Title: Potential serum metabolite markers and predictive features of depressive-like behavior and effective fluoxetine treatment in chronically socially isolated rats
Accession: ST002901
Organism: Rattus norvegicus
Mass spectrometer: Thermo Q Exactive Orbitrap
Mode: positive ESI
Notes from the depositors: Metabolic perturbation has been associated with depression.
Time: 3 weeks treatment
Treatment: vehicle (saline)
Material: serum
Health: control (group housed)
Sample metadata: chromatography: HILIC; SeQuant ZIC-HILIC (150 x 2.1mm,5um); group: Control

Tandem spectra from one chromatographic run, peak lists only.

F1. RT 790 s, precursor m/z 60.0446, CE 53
60.0561 (1.00); 60.0812 (0.15)

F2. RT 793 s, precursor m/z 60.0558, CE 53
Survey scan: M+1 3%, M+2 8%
60.0561 (1.00); 60.0812 (0.14)

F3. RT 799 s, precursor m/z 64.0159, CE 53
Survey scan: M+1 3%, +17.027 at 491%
51.9492 (0.57); 52.6989 (0.52); 54.5250 (0.61); 64.0184 (1.00)

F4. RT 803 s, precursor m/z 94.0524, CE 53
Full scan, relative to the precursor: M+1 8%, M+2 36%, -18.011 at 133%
54.0343 (1.00); 62.9371 (0.65); 76.7482 (0.69); 85.7524 (0.65)

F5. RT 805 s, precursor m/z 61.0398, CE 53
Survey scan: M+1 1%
50.0291 (0.01); 61.0401 (1.00)

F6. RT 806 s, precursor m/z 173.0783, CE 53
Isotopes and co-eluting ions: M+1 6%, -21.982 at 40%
69.0702 (0.14); 86.0966 (1.00); 91.9510 (0.54); 132.1027 (0.19); 173.0793 (0.34)

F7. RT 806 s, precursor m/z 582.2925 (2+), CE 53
84.0810 (1.00); 86.0965 (0.38); 88.0394 (0.12); 89.6322 (0.10); 136.6648 (0.11); 582.2928 (0.16)

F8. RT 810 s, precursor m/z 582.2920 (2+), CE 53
84.0447 (0.16); 84.0810 (1.00); 86.0967 (0.24); 116.6717 (0.10); 129.1026 (0.19); 131.9329 (0.10); 295.2847 (0.11); 300.8636 (0.11); 447.3719 (0.12); 463.1099 (0.11); 498.7067 (0.12)

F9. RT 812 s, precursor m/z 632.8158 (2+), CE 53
88.0398 (0.32); 112.0758 (0.22); 115.0487 (0.17); 115.8528 (0.15); 116.6611 (0.15); 120.9534 (0.15); 129.1027 (0.47); 130.0868 (0.51); 137.0705 (0.18); 149.8357 (0.17); 155.3304 (0.16); 165.9821 (0.16); 240.6006 (0.15); 383.7766 (0.18); 451.7334 (0.17); 579.2931 (0.21); 632.8221 (1.00)

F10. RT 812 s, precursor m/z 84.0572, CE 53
56.0500 (1.00); 69.0690 (0.21)

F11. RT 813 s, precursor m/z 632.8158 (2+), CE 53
88.0394 (0.37); 99.7970 (0.17); 111.0121 (0.15); 112.0764 (0.19); 128.6301 (0.16); 129.1028 (0.51); 130.0863 (0.42); 158.5530 (0.16); 162.0447 (0.17); 273.4742 (0.19); 532.2749 (0.19); 588.2939 (0.18); 632.8175 (1.00); 676.2087 (0.20); 708.5757 (0.18); 786.3920 (0.18); 938.3060 (0.19); 1185.2740 (0.21)

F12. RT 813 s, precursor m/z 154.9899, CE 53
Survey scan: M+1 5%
54.0341 (0.72); 55.0086 (0.68); 114.0920 (1.00); 151.1422 (0.76)

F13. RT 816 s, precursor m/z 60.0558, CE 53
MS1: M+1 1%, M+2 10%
60.0561 (1.00); 60.0812 (0.14)

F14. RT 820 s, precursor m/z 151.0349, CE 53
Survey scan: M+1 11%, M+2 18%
58.1078 (0.79); 58.8678 (0.76); 58.8710 (0.85); 74.3052 (0.81); 75.0137 (0.89); 131.4425 (0.90); 135.9430 (1.00)

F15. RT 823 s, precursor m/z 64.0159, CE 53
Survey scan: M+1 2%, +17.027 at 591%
50.1920 (0.69); 54.3761 (0.80); 56.4140 (0.80); 64.0188 (1.00)

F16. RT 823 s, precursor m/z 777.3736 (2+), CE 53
120.0809 (0.38); 197.7417 (0.17); 274.7120 (0.19); 353.0481 (0.20); 365.2157 (0.21); 512.0557 (0.24); 540.6154 (0.22); 777.3799 (1.00); 941.9652 (0.27); 988.5798 (0.27); 1125.0953 (0.28)

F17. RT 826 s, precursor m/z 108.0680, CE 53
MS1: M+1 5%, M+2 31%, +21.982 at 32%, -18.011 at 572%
59.4779 (0.83); 61.4043 (0.86); 62.4566 (1.00); 71.3461 (0.90)

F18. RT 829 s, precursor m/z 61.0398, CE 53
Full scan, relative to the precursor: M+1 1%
59.8881 (0.01); 61.0401 (1.00); 61.0843 (0.01)

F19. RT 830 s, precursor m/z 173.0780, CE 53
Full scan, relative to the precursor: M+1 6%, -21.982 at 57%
63.6173 (0.21); 69.0702 (0.26); 85.7651 (0.26); 86.0968 (1.00); 87.0361 (0.23); 134.3210 (0.26); 167.6575 (0.28)

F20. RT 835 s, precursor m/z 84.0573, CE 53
56.0499 (1.00); 58.3980 (0.24); 65.3559 (0.23); 66.4805 (0.24); 67.4215 (0.20); 79.5967 (0.23)

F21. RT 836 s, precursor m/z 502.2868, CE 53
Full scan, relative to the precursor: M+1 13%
60.0811 (0.52); 71.0733 (0.55); 86.0965 (0.49); 91.9481 (0.57); 91.9530 (0.77); 98.9846 (0.80); 104.1073 (1.00); 213.1404 (0.29); 234.0197 (0.33); 258.1113 (0.57); 319.3204 (0.40); 353.0467 (0.38)

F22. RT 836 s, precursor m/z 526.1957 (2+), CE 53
86.0965 (0.38); 91.9506 (0.14); 98.9844 (0.24); 104.1073 (1.00); 125.0004 (0.24); 156.6596 (0.04); 156.9751 (0.07); 174.9859 (0.11); 182.9913 (0.09); 201.0010 (0.09); 236.9416 (0.16); 241.3181 (0.04); 250.6418 (0.04); 258.1117 (0.05); 328.2584 (0.04); 441.1235 (0.04); 526.1996 (0.23); 711.1937 (0.04)

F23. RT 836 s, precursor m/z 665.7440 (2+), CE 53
91.9503 (0.44); 104.1072 (0.95); 143.0692 (0.11); 147.6421 (0.12); 187.8492 (0.10); 221.0186 (1.00); 280.0922 (0.32); 355.5870 (0.12); 451.2946 (0.12); 537.2004 (0.68); 662.3862 (0.14); 794.2974 (0.77); 985.7808 (0.14)

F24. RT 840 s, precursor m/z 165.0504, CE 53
101.0255 (0.45); 119.0194 (1.00); 125.0158 (0.60); 160.9279 (0.39)

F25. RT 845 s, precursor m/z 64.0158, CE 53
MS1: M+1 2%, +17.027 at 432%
50.2812 (0.62); 54.6589 (0.68); 56.5480 (0.66); 58.1431 (0.81); 64.0187 (1.00)

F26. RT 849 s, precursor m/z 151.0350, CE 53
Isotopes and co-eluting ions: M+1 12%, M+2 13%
57.2193 (0.78); 64.3938 (0.76); 76.2819 (0.77); 84.9482 (1.00); 94.8745 (0.79); 112.0506 (0.93)

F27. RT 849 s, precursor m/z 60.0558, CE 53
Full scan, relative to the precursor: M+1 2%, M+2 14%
60.0561 (1.00); 60.0812 (0.19)

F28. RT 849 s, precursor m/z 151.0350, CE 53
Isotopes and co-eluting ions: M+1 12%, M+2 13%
51.0656 (0.87); 53.6110 (0.98); 58.7767 (0.87); 61.4402 (0.86); 62.1172 (0.97); 66.0770 (0.98); 73.3694 (0.95); 77.6709 (1.00); 79.1539 (0.96)

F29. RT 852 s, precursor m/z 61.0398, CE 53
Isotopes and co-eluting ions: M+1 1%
61.0401 (1.00); 61.0847 (0.02)

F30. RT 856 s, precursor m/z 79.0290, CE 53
52.0187 (1.00)

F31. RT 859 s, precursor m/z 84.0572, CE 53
56.0499 (1.00); 72.9816 (0.21)

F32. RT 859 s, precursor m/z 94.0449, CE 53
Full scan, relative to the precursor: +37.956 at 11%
51.3605 (0.49); 52.8298 (0.45); 54.0343 (1.00); 56.2598 (0.42); 69.2212 (0.50); 74.5955 (0.51)

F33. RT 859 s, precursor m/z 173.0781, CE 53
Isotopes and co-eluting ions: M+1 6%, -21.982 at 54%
84.0814 (0.27); 86.0967 (1.00); 105.9899 (0.28); 134.9907 (0.32); 173.0798 (0.27)

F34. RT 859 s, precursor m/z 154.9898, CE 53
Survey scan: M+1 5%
51.1763 (0.74); 69.1707 (0.88); 83.2125 (1.00); 84.5974 (0.87); 117.9911 (0.98)

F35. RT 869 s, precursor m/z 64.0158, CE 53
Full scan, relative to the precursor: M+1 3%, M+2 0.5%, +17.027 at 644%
53.1540 (0.97); 55.7490 (1.00)

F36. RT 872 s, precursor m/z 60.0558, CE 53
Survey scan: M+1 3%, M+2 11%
60.0561 (1.00); 60.0812 (0.18)

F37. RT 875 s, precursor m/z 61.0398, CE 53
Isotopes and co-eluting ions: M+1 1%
51.4930 (0.01); 51.4989 (0.01); 61.0401 (1.00)

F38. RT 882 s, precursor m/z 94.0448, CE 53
78.7885 (1.00); 91.3234 (0.96)

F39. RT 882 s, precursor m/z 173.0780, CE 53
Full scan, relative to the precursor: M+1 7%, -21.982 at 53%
69.0701 (0.19); 86.0967 (1.00); 87.8497 (0.14); 95.7267 (0.15); 105.0566 (0.15); 138.4614 (0.18)

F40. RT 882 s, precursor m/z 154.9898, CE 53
58.0086 (1.00); 72.9373 (0.84); 128.8482 (0.77)

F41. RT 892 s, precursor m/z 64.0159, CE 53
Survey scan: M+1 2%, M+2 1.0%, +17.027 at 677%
55.6285 (0.90); 58.5437 (0.84); 60.5646 (1.00)

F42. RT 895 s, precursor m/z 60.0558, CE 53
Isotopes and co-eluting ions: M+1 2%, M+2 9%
60.0448 (0.14); 60.0561 (1.00); 60.0812 (0.20)

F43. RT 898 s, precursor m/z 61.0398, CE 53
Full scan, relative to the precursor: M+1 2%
56.2674 (0.02); 61.0401 (1.00)

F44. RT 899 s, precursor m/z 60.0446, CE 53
60.0449 (0.15); 60.0561 (1.00); 60.0812 (0.20)

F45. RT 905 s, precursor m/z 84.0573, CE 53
55.0547 (0.16); 56.0500 (1.00)

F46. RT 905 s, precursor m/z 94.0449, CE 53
88.3588 (1.00); 91.4553 (0.86)

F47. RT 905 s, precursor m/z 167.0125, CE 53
57.5515 (0.33); 59.1953 (0.37); 68.3855 (0.39); 75.6727 (0.38); 90.8320 (0.38); 112.5334 (0.39); 122.6560 (0.41); 126.0190 (1.00)

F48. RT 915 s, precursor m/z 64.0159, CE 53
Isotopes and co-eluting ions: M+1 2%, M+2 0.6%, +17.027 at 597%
51.4087 (1.00)

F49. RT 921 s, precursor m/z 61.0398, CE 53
56.8306 (0.01); 61.0401 (1.00)

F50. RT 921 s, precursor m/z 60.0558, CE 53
60.0448 (0.14); 60.0560 (1.00); 60.0812 (0.21)

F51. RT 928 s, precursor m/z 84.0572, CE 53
56.0499 (1.00); 67.0268 (0.17); 69.9065 (0.18)

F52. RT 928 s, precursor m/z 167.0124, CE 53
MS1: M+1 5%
57.8970 (0.40); 70.1698 (0.39); 76.4220 (0.35); 79.5671 (0.33); 110.0497 (0.39); 126.0190 (1.00)

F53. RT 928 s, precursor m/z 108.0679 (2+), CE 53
54.2682 (0.76); 56.8912 (0.73); 63.7358 (0.84); 90.2755 (0.98); 117.2539 (0.94); 163.3423 (0.98); 178.4936 (1.00)

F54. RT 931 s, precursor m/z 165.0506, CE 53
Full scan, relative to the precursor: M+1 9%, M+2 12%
50.9371 (0.23); 79.9463 (0.21); 119.0193 (1.00); 124.0402 (0.36)

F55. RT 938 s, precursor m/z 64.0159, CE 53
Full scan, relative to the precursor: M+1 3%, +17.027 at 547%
50.4104 (1.00); 50.7579 (0.82); 51.3214 (0.80); 51.5496 (0.88); 59.0018 (0.92); 62.1498 (0.88)

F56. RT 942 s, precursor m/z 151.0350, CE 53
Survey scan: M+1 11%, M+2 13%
53.5882 (0.70); 58.1873 (0.95); 58.2340 (0.84); 60.8648 (0.74); 63.4300 (0.81); 67.2731 (0.84); 71.0952 (1.00); 79.4953 (0.90); 81.3971 (0.86); 82.7788 (0.83); 89.3829 (0.93); 123.5681 (0.91)

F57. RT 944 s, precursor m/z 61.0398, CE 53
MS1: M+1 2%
60.7264 (0.01); 60.7811 (0.01); 61.0401 (1.00); 61.0846 (0.01)

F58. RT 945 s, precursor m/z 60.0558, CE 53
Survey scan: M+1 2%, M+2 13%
60.0448 (0.13); 60.0561 (1.00); 60.0812 (0.19)

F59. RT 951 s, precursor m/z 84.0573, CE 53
56.0499 (1.00)

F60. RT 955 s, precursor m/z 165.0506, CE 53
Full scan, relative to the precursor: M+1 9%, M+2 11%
89.0679 (0.88); 119.0196 (1.00)
